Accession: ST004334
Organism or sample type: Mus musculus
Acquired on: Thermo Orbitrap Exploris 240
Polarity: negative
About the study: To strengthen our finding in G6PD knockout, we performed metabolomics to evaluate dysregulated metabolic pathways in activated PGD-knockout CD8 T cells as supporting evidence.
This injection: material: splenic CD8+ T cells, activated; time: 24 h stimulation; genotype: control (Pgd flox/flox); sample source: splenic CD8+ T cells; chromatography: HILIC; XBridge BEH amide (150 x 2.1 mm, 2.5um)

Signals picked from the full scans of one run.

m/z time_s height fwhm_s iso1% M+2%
224.871 141 1.4e5 15 - -
275.202 141 8.2e4 4 - -
748.147 141 8.1e4 5 - -
319.228 142 3.6e5 6 - -
356.170 142 3.2e5 5 - -
407.294 142 2.9e5 8 96 -
277.018 142 2.7e5 8 - -
445.367 142 2.2e5 5 36 -
258.153 142 2.1e5 5 - -
345.241 142 1.5e5 5 - -
249.893 142 1.5e5 16 - -
283.228 142 1.2e5 8 - -
461.363 142 1.1e5 5 - -
408.297 142 9.1e4 4 - -
209.949 142 8.5e4 8 - -
367.263 142 8.3e4 5 - -
324.291 142 7.1e4 8 - -
124.984 143 7.1e5 23 - -
240.063 143 6.0e5 11 - -
407.246 143 3.2e5 7 - -
326.270 143 2.9e5 7 - -
354.299 143 2.3e5 8 - -
423.205 143 1.8e5 5 - -
433.367 143 1.2e5 5 - -
408.133 143 1.0e5 6 - -
340.284 143 9.5e4 8 - -
211.170 143 9.0e4 5 - -
585.328 143 7.5e4 6 - -
430.014 143 6.6e4 9 - -
314.270 143 6.0e4 4 - -
197.852 143 5.8e4 4 - -
289.217 144 7.1e5 6 20 -
398.362 144 4.4e5 6 35 -
443.246 144 3.2e5 6 - -
194.082 144 2.5e5 5 - -
359.221 144 2.3e5 7 - -
295.228 144 2.0e5 7 - -
261.149 144 1.8e5 8 - -
179.038 144 1.4e5 32 - -
674.128 144 1.4e5 6 - -
